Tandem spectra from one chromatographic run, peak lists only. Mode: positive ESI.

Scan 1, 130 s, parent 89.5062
86.0052=62;
87.0028=999

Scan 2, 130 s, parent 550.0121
83.0346=125;
115.9618=216;
133.9677=462;
165.9386=92;
166.9413=100;
195.0703=100;
209.9247=200;
229.9299=92;
247.9321=166;
255.3152=121;
301.9335=104;
324.9912=92;
334.7974=87;
335.1816=121;
337.7815=96;
345.8993=117;
352.9135=191;
361.8190=87;
362.8498=117;
376.8524=96;
377.8022=92;
377.9322=100;
387.9844=87;
430.3790=146;
438.7968=112;
447.5426=92;
454.9498=162;
458.8710=142;
465.8466=100;
474.9340=100;
503.1093=92;
525.9907=108;
526.9945=999;
527.4449=129;
527.4980=175;
538.5089=404

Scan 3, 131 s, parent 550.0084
115.9584=239;
133.9682=156;
185.9909=122;
218.9801=109;
230.9018=122;
247.9338=104;
272.8340=122;
282.8713=100;
301.8664=143;
320.9254=117;
337.0920=135;
351.8245=109;
376.7753=126;
388.9495=100;
390.4579=130;
398.3909=148;
439.2617=187;
452.7883=122;
454.8955=148;
454.9250=126;
462.4003=135;
470.9845=100;
476.0887=148;
497.2936=139;
497.9260=122;
503.1211=109;
507.9271=100;
524.3789=135;
526.0131=126;
526.9941=999;
527.5061=182;
527.8320=113;
532.2773=117;
537.9919=109;
538.5076=165;
542.8143=126

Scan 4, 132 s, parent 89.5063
77.9978=92;
86.0043=81;
87.0029=999

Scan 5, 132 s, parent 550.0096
111.9772=77;
115.9578=254;
133.9697=230;
135.1186=70;
151.9804=89;
166.9476=83;
195.1320=58;
250.8139=74;
281.1008=64;
299.1443=89;
303.2357=67;
318.8513=141;
324.7819=70;
338.8611=70;
346.8307=67;
348.9179=58;
358.2039=77;
384.9930=104;
407.0705=86;
407.4045=77;
445.0286=74;
454.9395=58;
458.9531=98;
486.7663=126;
491.7609=74;
500.9464=80;
502.8442=67;
503.8697=64;
526.4876=144;
526.9946=999;
527.4970=205;
528.0023=153;
537.0196=61;
537.5024=67;
538.5115=67;
538.9874=86

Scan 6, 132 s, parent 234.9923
87.0412=111;
114.9411=77;
123.1143=129;
131.9472=120;
132.9588=103;
133.9057=99;
135.0699=86;
142.9680=116;
149.0099=69;
150.9194=99;
151.9353=81;
153.9777=69;
155.0767=81;
155.9773=81;
159.0823=90;
160.9109=60;
163.0320=94;
167.0023=120;
167.0564=137;
174.9702=73;
175.9763=120;
188.0937=107;
191.9818=77;
192.9774=999;
193.9321=111;
193.9792=90;
195.0016=73;
195.0817=176;
210.9517=154;
210.9790=163;
211.0617=73;
212.8824=99;
212.9544=103;
217.1059=107;
217.1726=99;
231.9471=73

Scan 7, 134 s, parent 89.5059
77.9977=129;
87.0032=999

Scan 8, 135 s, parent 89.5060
77.9979=54;
86.0044=81;
87.0030=999

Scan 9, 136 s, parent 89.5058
77.9974=82;
86.0065=77;
87.0031=999

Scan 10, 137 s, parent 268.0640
97.9665=130;
124.0902=161;
130.9977=90;
131.9745=271;
132.9614=79;
144.9936=102;
146.0166=118;
148.9579=75;
152.9957=87;
154.0177=110;
157.1055=83;
158.0126=83;
164.9882=87;
167.0505=110;
196.1395=94;
202.0427=122;
209.0298=83;
215.9704=98;
221.0432=173;
222.9689=94;
225.8953=110;
226.0470=126;
227.0339=248;
228.9313=114;
229.0012=102;
238.9340=106;
244.0733=130;
245.0489=999;
246.0447=126;
246.8688=98;
246.9166=157;
248.1725=110;
251.1792=106;
253.1785=94;
266.2155=134;
268.0650=90

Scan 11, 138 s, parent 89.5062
77.9981=124;
86.0043=57;
87.0029=999

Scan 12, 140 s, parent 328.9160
138.9820=93;
157.9732=70;
173.8497=70;
176.9966=79;
189.0349=105;
190.8723=201;
196.8835=79;
206.8889=117;
207.8835=79;
208.8839=306;
208.9643=67;
209.8847=90;
212.8789=79;
220.9010=93;
226.8957=390;
229.0489=105;
236.8876=96;
238.8972=73;
240.8938=67;
242.9616=76;
244.9088=76;
245.0482=242;
246.8646=99;
254.8912=143;
262.8784=70;
264.8755=277;
266.8773=122;
275.0237=87;
276.8914=79;
280.8480=96;
282.8850=999;
287.8927=134;
288.9065=82;
294.8921=82;
305.9016=192;
324.8803=73

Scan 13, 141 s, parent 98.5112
77.9962=41;
86.0052=53;
87.0029=999;
95.0113=99;
96.0085=552

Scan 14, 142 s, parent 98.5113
77.9975=97;
86.0059=84;
87.0026=999;
88.0048=60;
90.9488=58;
96.0087=827

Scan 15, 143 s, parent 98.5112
77.9965=114;
86.0062=46;
87.0033=999;
95.0106=72;
96.0086=903

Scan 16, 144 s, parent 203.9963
121.9655=999;
123.9626=50;
140.9643=53;
141.9576=80;
144.9818=53;
145.9701=65;
147.1432=199;
157.9709=59;
158.0125=83;
158.9673=89;
159.9678=83;
160.9761=80;
162.9467=104;
162.9768=77;
163.9697=169;
164.9682=53;
168.1078=71;
175.9801=50;
176.9839=133;
178.9954=89;
179.9765=110;
180.9838=160;
181.9751=113;
183.0307=68;
190.0171=86;
192.9801=86

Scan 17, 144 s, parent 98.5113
77.9974=119;
86.0047=148;
87.0029=999;
90.9455=45;
95.0104=77;
96.0077=835

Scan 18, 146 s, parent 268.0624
100.9630=188;
111.9846=97;
123.1169=106;
129.9769=159;
131.9732=121;
132.9729=111;
148.9604=154;
152.9107=111;
154.9801=145;
158.0017=125;
159.9789=121;
172.0060=121;
187.9775=174;
192.8995=87;
201.0226=82;
208.9297=101;
210.9192=92;
213.8094=145;
224.9040=111;
226.0092=135;
227.0446=111;
227.8838=179;
228.0182=130;
241.0392=82;
243.9124=101;
243.9864=159;
244.0238=352;
245.0467=999;
245.8695=111;
247.0556=217;
249.9323=159;
250.1240=106;
251.0061=154;
263.0276=87;
265.0564=135;
266.2651=169

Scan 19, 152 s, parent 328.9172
135.1147=56;
172.8740=98;
179.8838=63;
180.9868=56;
185.1361=74;
188.9131=70;
190.8766=91;
191.8810=72;
200.8768=70;
210.8847=67;
218.8749=61;
226.8924=169;
227.8947=61;
228.9913=61;
236.9142=76;
246.8572=85;
252.8927=63;
254.8863=135;
262.8771=91;
262.9140=96;
263.0066=119;
263.1067=56;
264.8797=150;
274.9046=61;
280.8848=113;
280.9268=130;
282.8827=999;
293.0696=93;
296.0974=85;
303.1318=65;
305.8958=169;
306.1176=63;
306.8702=67;
311.1689=63;
321.8827=85;
327.1815=106

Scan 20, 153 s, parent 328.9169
117.8988=97;
118.9384=106;
135.1148=157;
156.9879=140;
172.8677=144;
173.0069=114;
190.9998=135;
193.0491=102;
194.8721=106;
200.0090=131;
201.8650=106;
206.8912=144;
208.8849=432;
218.8713=97;
226.8941=148;
226.9166=178;
228.8742=178;
241.0807=102;
246.0466=127;
254.8856=271;
262.8712=135;
263.0671=271;
264.8756=254;
266.8704=135;
275.0587=144;
280.8797=161;
282.8853=999;
283.8865=165;
289.0726=110;
290.0537=102;
292.8889=127;
293.0539=110;
305.8998=267;
306.1181=135;
312.3200=203;
327.1746=135

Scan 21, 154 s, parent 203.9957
109.0997=119;
116.9616=93;
119.9755=93;
121.9655=999;
122.0583=112;
123.9643=127;
128.9470=93;
131.9641=257;
137.9847=134;
145.0549=116;
158.9720=78;
162.9729=190;
163.0293=86;
163.9703=358;
164.9674=123;
170.9276=119;
170.9659=82;
175.9789=52;
178.9650=201;
179.9718=119;
180.9826=171;
181.0162=63;
181.9830=239;
183.0291=82;
191.9886=101;
200.9744=123;
201.9955=71;
203.9957=101

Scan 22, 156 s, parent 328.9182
133.0986=133;
134.9734=129;
141.1345=133;
144.1136=137;
156.8695=204;
184.0092=121;
188.8752=171;
189.8752=137;
190.8745=620;
198.8954=150;
201.8728=166;
208.8889=171;
219.8667=125;
224.8953=117;
226.8925=183;
231.9653=112;
245.0527=179;
246.8642=137;
254.8878=500;
260.8819=121;
261.8854=121;
263.0549=112;
264.8406=212;
264.8713=500;
265.8780=208;
270.8608=158;
282.8845=999;
293.0116=117;
293.0672=266;
293.0940=166;
304.8805=137;
305.0336=191;
305.9037=183;
306.9037=166;
308.0912=208;
312.3159=162

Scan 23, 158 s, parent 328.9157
111.0775=64;
172.0181=77;
186.9826=52;
188.8679=52;
190.8721=139;
196.9964=64;
208.8827=117;
218.8633=62;
218.9615=87;
226.8946=245;
234.9331=64;
244.8533=62;
244.9250=64;
245.0473=248;
246.8611=62;
252.9405=89;
254.8851=79;
263.0539=57;
263.3015=64;
264.8743=444;
265.0782=64;
275.0706=82;
280.8888=64;
281.0011=55;
282.8287=67;
282.8826=999;
287.0628=62;
302.8629=64;
304.1316=94;
304.9118=59;
305.0677=72;
305.8737=57;
305.9064=84;
309.0516=69;
311.2831=64;
322.9385=57

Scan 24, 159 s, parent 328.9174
111.1256=95;
121.0932=182;
131.9860=91;
166.0120=132;
174.9799=95;
180.8914=106;
190.8722=140;
199.8974=91;
206.8898=148;
208.8844=132;
222.9523=129;
226.8966=390;
236.8786=166;
241.7974=148;
245.0546=197;
246.8659=114;
254.8857=265;
261.8418=114;
264.8728=409;
268.0622=155;
271.9355=98;
280.8830=95;
280.9283=117;
281.8862=148;
282.8852=999;
283.8819=148;
287.8907=155;
297.8953=121;
298.8929=98;
304.1097=95;
306.0584=106;
306.1342=106;
306.9114=106;
307.3638=98;
322.9010=106;
324.8940=227

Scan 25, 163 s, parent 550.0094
74.9303=54;
75.9111=95;
113.9662=104;
115.9579=206;
131.9722=57;
133.9715=233;
197.9463=70;
200.9661=57;
222.8977=52;
240.0940=57;
244.9277=66;
260.8116=61;
263.9211=66;
269.9051=77;
272.0912=66;
273.8893=54;
320.9221=59;
336.8466=54;
339.9430=68;
342.9040=66;
396.7143=82;
417.9756=63;
448.8564=88;
453.9539=100;
468.7776=52;
505.9691=77;
524.5405=66;
524.9539=59;
526.9900=999;
527.0812=57;
527.4994=279;
527.9801=104;
536.0054=57;
538.4961=190;
539.0011=66;
545.0313=91

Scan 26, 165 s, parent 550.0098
95.0099=80;
99.0808=41;
115.9587=203;
133.9714=105;
134.9746=46;
149.9927=41;
169.1411=49;
250.9144=78;
294.8564=41;
338.9425=67;
397.0595=49;
411.8060=41;
455.9407=45;
466.9141=43;
471.0052=52;
521.6866=53;
526.9919=999;
527.4863=144;
538.5092=94

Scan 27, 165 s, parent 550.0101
112.9889=67;
115.9598=429;
133.9684=70;
151.1109=65;
161.0317=70;
182.9555=70;
243.9372=83;
245.0442=83;
246.9250=65;
247.9324=124;
250.9079=75;
255.9012=67;
306.8481=70;
321.9265=132;
322.9088=95;
324.3260=65;
367.3329=67;
391.9698=62;
406.2986=83;
440.9018=70;
451.9519=70;
455.1124=65;
466.0379=83;
481.7747=70;
482.8776=114;
509.0074=93;
525.0837=65;
525.9988=132;
526.4957=67;
526.8912=85;
526.9948=999;
527.4958=101;
527.9963=90;
528.9843=93;
538.4989=235;
544.9812=65

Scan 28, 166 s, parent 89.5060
77.9978=136;
87.0026=999

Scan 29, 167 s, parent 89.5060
77.9979=108;
86.0046=68;
87.0033=999

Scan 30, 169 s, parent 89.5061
77.9977=92;
86.0042=83;
87.0031=999

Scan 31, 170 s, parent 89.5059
77.9980=145;
86.0055=88;
87.0030=999

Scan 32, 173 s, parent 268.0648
91.9445=165;
100.9678=143;
102.1319=147;
113.9618=161;
125.1306=183;
132.9791=120;
142.9774=170;
143.0378=120;
156.9915=147;
160.9956=116;
161.1375=112;
162.8787=107;
167.0505=201;
168.9780=85;
178.9820=116;
179.0210=94;
181.0347=143;
199.9778=112;
206.9876=107;
209.9781=143;
217.0832=152;
223.0430=125;
223.1775=165;
224.9809=147;
226.0211=103;
227.0341=219;
229.0493=308;
230.9854=116;
244.0755=129;
245.0464=999;
251.0121=116;
251.1967=89;
263.0322=94;
263.0852=138;
264.8955=94;
264.9729=112

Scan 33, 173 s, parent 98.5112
86.0047=58;
87.0027=999;
95.0107=154;
96.0083=565

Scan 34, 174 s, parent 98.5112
77.9964=130;
86.0066=78;
87.0030=999;
90.9455=63;
95.0100=63;
96.0084=678

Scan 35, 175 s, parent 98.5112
77.9974=97;
86.0060=84;
87.0027=999;
96.0077=573

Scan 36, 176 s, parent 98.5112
77.9962=63;
86.0054=82;
87.0031=999;
95.0124=45;
96.0080=782

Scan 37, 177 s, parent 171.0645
78.9961=79;
84.9578=64;
107.9587=60;
110.9781=79;
119.9779=106;
121.0059=230;
130.0066=185;
131.0056=90;
131.9331=72;
131.9716=90;
132.0081=158;
147.9671=49;
148.0182=238;
148.9762=185;
149.0930=64;
154.9969=162;
165.9504=83;
166.0511=121;
166.9439=79;
167.0086=192;
171.0620=999

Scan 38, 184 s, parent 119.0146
77.9397=177;
80.9379=999;
96.0060=516;
96.9285=451;
99.9458=338;
100.0768=951;
113.9628=274;
116.0254=354

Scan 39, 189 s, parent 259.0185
99.0452=89;
105.0331=102;
106.0362=107;
111.1214=98;
113.9649=80;
121.0577=107;
127.0093=160;
129.1202=169;
132.9710=124;
136.9329=98;
142.9906=124;
147.1392=830;
150.9858=315;
156.9762=102;
165.9761=133;
172.9576=107;
173.9840=191;
174.9211=142;
175.9917=107;
176.0828=120;
189.1303=133;
191.1679=107;
193.0078=107;
200.8684=111;
212.9826=213;
213.9865=93;
215.0634=107;
216.1592=89;
216.9270=80;
217.0204=138;
217.9875=160;
235.0006=80;
236.0004=999;
237.0030=298;
237.1077=84;
255.0380=84

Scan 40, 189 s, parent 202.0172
90.9473=103;
97.9694=131;
116.9747=135;
118.9702=135;
119.9682=155;
120.0290=119;
121.9711=139;
131.9738=199;
131.9956=96;
132.9724=92;
133.9855=159;
134.9731=103;
134.9858=100;
136.9519=251;
141.9709=103;
147.1359=131;
149.9847=131;
150.9751=107;
155.9735=84;
159.9688=251;
160.9706=179;
169.0341=115;
173.9889=103;
175.0550=103;
176.0394=88;
176.9840=111;
177.9566=386;
177.9813=999;
178.9727=100;
178.9998=326;
183.9674=92;
185.1272=171;
192.9982=96;
195.0177=100;
195.9696=302;
202.0134=183

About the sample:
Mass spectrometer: maXis
Study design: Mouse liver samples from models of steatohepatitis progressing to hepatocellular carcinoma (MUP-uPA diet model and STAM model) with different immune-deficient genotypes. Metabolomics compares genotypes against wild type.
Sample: run type: blank
Dataset: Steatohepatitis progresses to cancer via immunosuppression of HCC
